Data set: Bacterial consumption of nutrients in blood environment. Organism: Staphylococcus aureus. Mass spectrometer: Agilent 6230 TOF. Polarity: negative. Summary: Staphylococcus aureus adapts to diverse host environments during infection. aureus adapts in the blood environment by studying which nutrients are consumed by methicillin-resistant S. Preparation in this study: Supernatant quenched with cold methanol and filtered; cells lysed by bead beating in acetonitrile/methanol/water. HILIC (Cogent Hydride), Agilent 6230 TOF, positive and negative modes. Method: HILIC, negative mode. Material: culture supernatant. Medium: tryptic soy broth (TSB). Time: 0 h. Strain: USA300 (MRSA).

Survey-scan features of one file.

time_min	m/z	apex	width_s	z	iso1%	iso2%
3.88	591.247	1.7e4	24	-	-	-
3.88	562.278	1.3e4	14	-	-	-
3.88	470.194	1.3e4	36	-	-	-
3.88	128.034	8.7e3	61	-	-	-
3.88	303.027	8.1e3	12	-	-	-
3.88	644.246	6.9e3	9	-	-	-
3.89	507.239	3.1e4	33	1	35	-
3.89	383.150	1.4e4	9	-	-	-
3.89	312.189	9.3e3	27	-	-	-
3.89	182.031	8.2e3	33	-	-	-
3.89	649.208	7.7e3	18	-	-	-
3.89	335.151	6.6e3	18	-	-	-
3.91	189.033	2.1e4	16	-	-	-
3.91	269.039	1.8e4	12	-	-	-
3.91	723.366	1.6e4	22	-	-	-
3.91	327.121	1.5e4	33	-	-	-
3.91	410.083	1.0e4	10	-	-	-
3.91	639.172	8.3e3	17	-	-	-
3.91	235.044	7.8e3	11	-	-	-
3.91	659.228	7.1e3	18	-	-	-
3.91	610.290	7.1e3	12	-	-	-
3.93	419.118	3.3e4	8	-	-	-
3.93	420.129	2.5e4	27	-	-	-
3.93	324.123	1.2e4	8	-	-	-
3.93	300.061	9.7e3	6	-	-	-
3.93	560.287	8.0e3	9	-	-	-
3.94	464.156	1.8e4	10	-	-	-
3.94	298.082	1.6e4	8	-	-	-
3.94	164.956	1.2e4	38	-	-	-
3.94	301.116	1.1e4	13	-	-	-
3.94	511.264	1.1e4	11	-	-	-
3.94	497.227	9.7e3	15	-	-	-
3.94	534.272	8.5e3	12	-	-	-
3.94	316.116	8.5e3	8	-	-	-
3.94	711.258	7.4e3	12	-	-	-
3.94	626.278	6.4e3	10	-	-	-
3.96	456.180	2.8e4	11	-	-	-
3.96	353.139	2.8e4	10	-	-	-
3.96	325.116	2.5e4	29	-	-	-
3.96	419.198	1.8e4	34	-	-	-
3.96	572.499	1.8e4	42	-	-	-
3.96	368.156	1.5e4	11	-	-	-
3.96	279.137	1.5e4	12	-	-	-
3.96	487.215	1.2e4	12	-	-	-
3.96	236.091	1.2e4	30	-	-	-
3.96	235.101	9.3e3	16	-	-	-
3.96	326.118	9.3e3	13	-	-	-
3.96	361.164	8.6e3	18	-	-	-
3.96	119.946	8.6e3	30	-	-	-
3.96	232.940	7.8e3	16	-	-	-
3.96	651.213	6.4e3	13	-	-	-
3.98	119.035	4.1e4	80	-	-	-
3.98	573.495	1.9e4	41	-	-	-
3.98	541.249	1.4e4	35	-	-	-
3.98	261.124	1.3e4	14	-	-	-
3.98	321.108	8.1e3	8	-	-	-
3.98	300.149	6.6e3	10	-	-	-
3.98	644.238	6.5e3	8	-	-	-
3.99	289.134	2.3e4	22	-	-	-
3.99	599.526	2.2e4	40	1	40	-
3.99	420.193	1.9e4	18	-	-	-
3.99	92.927	1.5e4	32	-	-	-
3.99	390.147	1.4e4	7	-	-	-
3.99	497.296	1.3e4	68	-	-	-
3.99	468.209	1.1e4	15	-	-	-
3.99	439.261	8.8e3	7	-	-	-
3.99	323.122	8.8e3	5	-	-	-
3.99	724.374	8.7e3	23	-	-	-
3.99	539.356	7.5e3	13	-	-	-
3.99	288.064	7.0e3	5	-	-	-
4.01	386.146	3.6e4	14	-	-	-
4.01	482.159	2.6e4	28	-	-	-
4.01	307.104	1.7e4	12	-	-	-
4.01	450.142	1.7e4	22	-	-	-
4.01	449.135	1.7e4	10	-	-	-
4.01	261.083	1.4e4	4	-	-	-
4.01	458.180	1.3e4	23	-	-	-
4.01	493.240	9.5e3	10	-	-	-
4.01	514.238	8.0e3	17	-	-	-
4.01	460.192	7.9e3	10	-	-	-
4.01	476.159	7.0e3	12	-	-	-
4.01	510.238	7.0e3	24	-	-	-
4.03	334.153	2.5e4	34	-	-	-
4.03	407.166	1.4e4	13	-	-	-
4.03	403.164	1.0e4	7	-	-	-
4.04	509.245	1.9e4	27	-	-	-
4.04	371.148	1.4e4	19	-	-	-
4.04	694.272	8.8e3	72	-	-	-
4.04	1037.999	7.9e3	16	-	-	-
4.04	504.237	6.6e3	11	-	-	-
4.06	499.187	3.7e4	14	-	-	-
4.06	495.298	3.1e4	53	-	-	-
4.06	413.179	1.3e4	20	-	-	-
4.06	230.009	1.2e4	14	-	-	-
4.06	175.981	1.2e4	58	-	-	-
4.06	226.063	9.3e3	11	-	-	-
4.06	146.962	7.3e3	28	-	-	-
4.08	472.178	1.1e4	4	-	-	-
4.08	300.055	8.4e3	7	-	-	-
4.08	232.943	7.7e3	12	-	-	-
4.08	549.239	7.5e3	24	-	-	-
4.08	240.991	7.1e3	6	-	-	-
4.08	180.059	6.6e3	14	-	-	-
4.08	592.269	6.4e3	6	-	-	-
4.09	287.113	2.6e4	8	-	-	-
4.09	102.956	2.0e4	38	-	-	-
4.09	320.135	8.5e3	6	-	-	-
4.09	502.239	7.1e3	11	-	-	-
4.09	103.001	6.9e3	39	-	-	-
4.09	440.175	6.8e3	6	-	-	-
4.11	586.289	3.5e4	26	-	-	-
4.11	130.955	3.0e4	53	-	-	-
4.11	280.096	2.6e4	15	-	-	-
4.11	305.084	1.9e4	15	-	-	-
4.11	241.092	1.8e4	9	-	-	-
4.11	165.021	1.8e4	58	-	-	-
4.11	445.188	1.4e4	25	-	-	-
4.11	773.244	1.3e4	22	-	-	-
4.11	500.194	1.2e4	12	-	-	-
4.11	94.924	1.1e4	32	-	-	-
4.11	487.220	1.0e4	5	-	-	-
4.11	452.156	1.0e4	10	-	-	-
4.11	503.256	6.6e3	14	-	-	-
4.13	292.148	5.4e4	43	-	-	-
4.13	206.055	5.3e4	19	1	14	-
4.13	112.039	5.2e4	50	-	-	-
4.13	396.171	4.1e4	51	1	33	-
4.13	412.172	4.0e4	59	-	-	-
4.13	409.208	2.6e4	35	-	-	-
4.13	437.219	2.6e4	22	-	-	-
4.13	475.154	2.2e4	18	-	-	-
4.13	529.246	1.8e4	49	-	-	-
4.13	416.163	1.8e4	27	-	-	-
4.13	360.174	1.5e4	22	-	-	-
4.13	317.102	1.3e4	16	-	-	-
4.13	403.173	1.2e4	14	-	-	-
4.13	735.448	1.1e4	53	-	-	-
4.13	476.264	1.1e4	20	-	-	-
4.13	511.132	1.1e4	16	-	-	-
4.13	311.162	1.0e4	68	-	-	-
4.13	323.032	9.7e3	19	-	-	-
4.13	536.269	9.0e3	5	-	-	-
4.13	164.012	7.6e3	28	-	-	-
4.13	431.179	7.1e3	18	-	-	-
4.13	605.281	7.1e3	8	-	-	-
4.13	574.497	7.0e3	29	-	-	-
4.13	795.226	6.4e3	5	-	-	-
4.14	355.092	3.1e4	11	-	-	-
4.14	384.162	2.5e4	36	-	-	-
4.14	390.155	1.7e4	21	-	-	-
4.14	472.189	1.5e4	6	-	-	-
4.14	413.186	1.5e4	11	-	-	-
4.14	395.180	1.4e4	19	-	-	-
4.14	170.943	1.1e4	62	-	-	-
4.14	459.222	1.1e4	6	-	-	-
4.14	375.101	8.1e3	16	-	-	-
4.14	248.046	7.7e3	10	-	-	-
4.14	177.063	7.0e3	18	-	-	-
4.16	448.226	3.5e4	15	-	-	-
4.16	488.232	3.2e4	24	-	-	-
4.16	471.194	2.7e4	8	-	-	-
4.16	471.276	2.6e4	8	1	33	-
4.16	294.058	1.9e4	10	-	-	-
4.16	435.116	1.8e4	10	-	-	-
4.16	427.198	1.3e4	36	-	-	-
4.16	788.368	1.2e4	16	-	-	-
4.16	423.185	1.1e4	19	-	-	-
4.16	220.071	1.1e4	49	-	-	-
4.16	275.099	8.7e3	7	-	-	-
4.16	438.198	8.3e3	26	-	-	-
4.16	173.054	8.1e3	8	-	-	-
4.16	515.226	7.9e3	24	-	-	-
4.16	548.282	7.2e3	23	-	-	-
4.16	588.305	7.1e3	21	-	-	-
4.16	163.025	7.1e3	6	-	-	-
4.18	449.247	4.0e4	46	1	27	-
4.18	351.184	3.5e4	39	-	-	-
4.18	268.129	3.2e4	34	-	-	-
4.18	538.356	2.3e4	33	-	-	-
4.18	209.030	2.0e4	11	-	-	-
4.18	469.212	1.9e4	41	-	-	-
4.18	299.105	1.9e4	38	-	-	-
4.18	450.147	1.7e4	10	-	-	-
4.18	451.233	1.6e4	14	-	-	-
4.18	208.933	1.5e4	37	-	-	-
4.18	511.265	1.5e4	13	-	-	-
4.18	311.108	1.1e4	20	-	-	-
4.18	263.103	1.0e4	10	-	-	-
4.18	244.040	8.3e3	12	-	-	-
4.18	104.953	8.1e3	36	-	-	-
4.18	519.239	8.0e3	18	-	-	-
4.18	300.043	7.9e3	7	-	-	-
4.18	202.042	7.6e3	17	-	-	-
4.18	470.195	7.4e3	7	-	-	-
4.18	313.099	6.9e3	16	-	-	-
4.18	503.245	6.9e3	12	-	-	-
4.18	494.231	6.2e3	6	-	-	-
4.19	370.151	5.5e4	47	1	31	-
4.19	276.015	4.1e4	12	-	-	-
4.19	391.119	2.9e4	24	-	-	-
4.19	285.085	2.8e4	43	-	-	-
4.19	392.179	2.7e4	33	-	-	-
4.19	402.215	1.4e4	13	-	-	-
4.19	420.196	1.1e4	5	-	-	-
4.19	560.277	9.6e3	17	-	-	-
4.19	517.227	6.3e3	7	-	-	-
4.21	552.266	5.3e4	43	-	-	-
4.21	406.185	4.1e4	11	-	-	-
4.21	485.255	3.0e4	16	-	-	-
4.21	116.927	2.8e4	73	-	-	-
4.21	437.229	2.7e4	37	-	-	-
4.21	475.261	2.7e4	47	-	-	-
4.21	446.211	2.6e4	14	-	-	-
4.21	386.151	2.3e4	27	-	-	-
4.21	200.046	2.2e4	29	-	-	-
4.21	540.251	2.1e4	34	-	-	-
4.21	398.169	2.0e4	37	-	-	-
4.21	457.250	1.9e4	8	-	-	-
4.21	373.212	1.8e4	49	-	-	-
4.21	243.134	1.7e4	45	-	-	-
4.21	310.107	1.6e4	43	-	-	-
4.21	513.240	1.5e4	55	-	-	-
4.21	649.512	1.3e4	59	-	-	-
4.21	486.237	1.3e4	15	-	-	-
4.21	363.178	1.3e4	8	-	-	-
4.21	139.014	1.3e4	13	-	-	-
4.21	369.154	1.2e4	8	-	-	-
4.21	459.316	1.2e4	41	-	-	-
4.21	538.223	1.1e4	24	-	-	-
4.21	269.056	9.9e3	8	-	-	-
4.21	439.175	9.5e3	9	-	-	-
4.21	320.054	9.3e3	18	-	-	-
4.21	594.289	9.1e3	22	-	-	-
4.21	474.180	8.7e3	21	-	-	-
4.21	182.035	8.4e3	13	-	-	-
4.21	498.290	8.1e3	12	-	-	-
4.21	601.527	7.8e3	33	-	-	-
4.21	606.296	7.6e3	20	-	-	-
4.21	542.288	6.7e3	12	-	-	-
4.21	492.228	6.7e3	15	-	-	-
4.21	111.871	6.4e3	6	-	-	-
4.23	571.496	4.6e4	39	-	-	-
4.23	408.185	4.0e4	49	-	-	-
4.23	442.182	3.1e4	8	-	-	-
4.23	812.439	3.0e4	13	1	50	-
4.23	444.173	2.9e4	28	-	-	-
4.23	208.971	2.6e4	52	-	-	-
4.23	263.996	2.1e4	33	-	-	-
4.23	261.126	1.9e4	10	-	-	-
4.23	298.104	1.9e4	27	-	-	-
4.23	278.133	1.6e4	34	-	-	-
4.23	302.084	1.5e4	17	-	-	-
4.23	417.210	1.3e4	17	-	-	-
4.23	443.214	1.2e4	5	-	-	-
4.23	423.194	1.2e4	15	-	-	-
4.23	65.999	9.9e3	51	-	-	-
4.23	166.017	9.6e3	11	-	-	-
4.23	483.203	9.6e3	13	-	-	-
4.23	539.352	9.5e3	39	-	-	-
4.23	501.231	9.4e3	16	-	-	-
4.23	254.110	8.7e3	17	-	-	-
4.23	164.015	8.5e3	9	-	-	-
4.23	211.030	8.0e3	9	-	-	-
4.23	515.219	6.9e3	10	-	-	-
4.24	428.186	2.4e4	23	-	-	-
4.24	357.129	2.2e4	14	-	-	-
4.24	273.085	2.2e4	55	-	-	-
4.24	467.217	2.0e4	46	-	-	-
4.24	164.070	1.7e4	32	-	-	-
4.24	481.240	1.7e4	25	-	-	-
4.24	391.210	1.6e4	32	-	-	-
4.24	318.110	1.4e4	36	-	-	-
4.24	383.158	1.3e4	7	-	-	-
4.24	320.142	1.3e4	14	-	-	-
4.24	493.242	1.2e4	22	-	-	-
4.24	459.231	1.1e4	28	-	-	-
4.24	547.225	9.5e3	25	-	-	-
4.24	624.303	9.3e3	6	-	-	-
4.24	210.074	8.6e3	29	-	-	-
4.24	530.230	8.0e3	10	-	-	-
4.24	746.407	6.3e3	15	-	-	-
4.26	325.109	4.0e4	7	1	22	-
4.26	324.140	3.2e4	13	-	-	-
4.26	286.147	1.9e4	11	-	-	-
4.26	331.162	1.8e4	18	-	-	-
4.26	239.091	1.7e4	9	-	-	-
4.26	314.204	1.4e4	35	-	-	-
4.26	418.137	1.3e4	8	-	-	-
4.26	430.161	1.2e4	35	-	-	-
4.26	491.252	9.7e3	17	-	-	-
4.26	434.161	9.6e3	4	-	-	-
4.26	504.153	9.3e3	11	-	-	-
4.26	610.294	9.2e3	40	-	-	-
4.26	508.246	8.1e3	17	-	-	-
4.26	575.317	7.9e3	24	-	-	-
4.26	333.139	7.7e3	8	-	-	-
4.26	863.433	7.6e3	22	-	-	-
4.26	618.310	6.5e3	14	-	-	-
4.28	508.134	3.7e4	11	-	-	-
4.28	287.132	1.7e4	6	-	-	-
4.28	573.310	1.2e4	19	-	-	-
4.28	466.148	8.9e3	10	-	-	-
4.28	711.329	8.3e3	25	-	-	-
4.28	166.061	7.4e3	21	-	-	-
4.29	316.086	1.7e4	7	-	-	-
4.29	316.145	1.0e4	9	-	-	-
4.31	695.267	1.4e4	16	1	54	-
4.33	831.387	3.9e4	14	1	43	-
4.33	435.044	3.7e4	16	1	19	67
4.33	716.322	2.9e4	16	1	45	-
4.33	767.373	2.7e4	19	-	-	-
4.33	478.087	2.0e4	14	-	-	-
4.33	531.241	1.8e4	35	-	-	-
4.33	507.074	1.4e4	14	-	-	-
4.33	497.044	1.3e4	19	-	-	-
4.33	503.031	1.2e4	15	-	-	-
4.33	581.054	1.0e4	12	-	-	-
4.33	477.011	8.1e3	9	-	-	-
4.34	571.267	4.9e4	15	1	32	-
4.34	513.062	2.4e4	15	-	-	-
4.34	580.107	1.4e4	13	-	-	-
4.34	180.025	8.3e3	6	-	-	-
4.34	839.159	6.5e3	5	-	-	-
4.36	523.089	3.4e4	15	1	21	-
4.36	459.046	2.8e4	10	1	27	-
4.36	522.183	2.4e4	15	-	-	-
4.36	506.190	1.7e4	12	-	-	-
4.36	662.282	1.3e4	17	-	-	-
4.36	781.206	1.3e4	9	-	-	-
4.36	585.255	1.3e4	14	-	-	-
4.36	507.235	1.2e4	4	-	-	-
4.36	306.026	1.0e4	10	-	-	-
4.36	729.233	1.0e4	4	-	-	-
4.36	303.095	9.4e3	12	-	-	-
4.36	683.340	9.4e3	15	-	-	-
4.36	545.218	8.8e3	13	-	-	-
4.36	701.313	7.8e3	10	-	-	-
4.36	590.215	7.4e3	5	-	-	-
4.36	683.222	6.8e3	5	-	-	-
4.38	587.236	3.1e4	15	1	35	67
4.38	577.225	2.6e4	15	-	-	-
4.38	230.010	2.4e4	43	-	-	-
4.38	178.026	2.1e4	11	-	-	-
4.38	635.233	2.1e4	15	-	-	-
4.38	142.049	1.8e4	11	-	-	-
4.38	256.045	1.7e4	8	-	-	-
4.38	656.320	1.6e4	22	-	-	-
4.38	607.237	1.2e4	18	-	-	-
4.38	768.371	1.1e4	13	-	-	-
4.38	611.248	1.0e4	16	-	-	-
4.38	534.153	1.0e4	4	-	-	-
4.38	515.058	1.0e4	13	-	-	-
4.38	622.236	9.0e3	13	-	-	-
4.38	591.076	8.9e3	13	-	-	-
4.38	670.319	8.9e3	19	-	-	-
4.38	559.239	8.1e3	26	-	-	-
4.38	505.028	7.2e3	11	-	-	-
4.38	692.283	6.9e3	7	-	-	-
4.39	895.345	2.0e4	14	1	58	-
4.39	490.275	1.4e4	12	-	-	-
4.39	623.235	1.1e4	18	-	-	-
4.39	661.256	6.4e3	6	-	-	-
4.41	325.117	4.3e4	6	-	-	-
4.41	557.259	2.5e4	22	1	35	-
4.41	700.308	1.7e4	15	-	-	-
4.41	317.114	1.2e4	6	-	-	-
4.41	589.311	8.9e3	17	-	-	-
4.41	558.275	8.3e3	12	-	-	-
4.41	676.287	8.2e3	15	-	-	-
4.41	651.231	7.2e3	9	-	-	-
4.41	563.216	7.1e3	12	-	-	-
4.43	489.281	4.2e4	6	-	-	-
4.43	289.136	3.0e4	22	-	-	-
4.43	628.279	2.7e4	15	1	40	-
4.43	682.338	2.5e4	16	-	-	-
4.43	642.304	2.3e4	24	1	40	-
4.43	543.243	1.8e4	17	-	-	-
4.43	320.149	1.4e4	10	-	-	-
4.43	672.312	1.4e4	16	-	-	-
4.43	686.329	1.1e4	16	-	-	-
4.43	555.244	1.1e4	61	-	-	-
4.43	514.295	1.0e4	5	-	-	-
4.43	180.063	9.3e3	17	-	-	-
4.43	975.439	8.7e3	7	-	-	-
4.43	611.243	8.7e3	8	-	-	-
4.43	718.311	8.6e3	12	-	-	-
4.43	506.267	7.7e3	10	-	-	-
4.44	403.138	1.6e4	16	-	-	-
4.44	365.184	1.5e4	4	-	-	-
4.44	419.200	8.3e3	11	-	-	-
4.44	660.264	7.2e3	7	-	-	-
4.44	706.307	6.7e3	9	-	-	-
4.46	219.043	1.7e4	14	-	-	-
4.46	573.294	1.2e4	11	-	-	-
4.46	486.221	8.7e3	8	-	-	-
4.46	491.233	8.4e3	7	-	-	-
4.46	582.256	8.0e3	10	-	-	-
4.46	1021.608	7.7e3	14	-	-	-
4.46	450.203	7.1e3	12	-	-	-
4.48	442.220	3.6e4	9	-	-	-
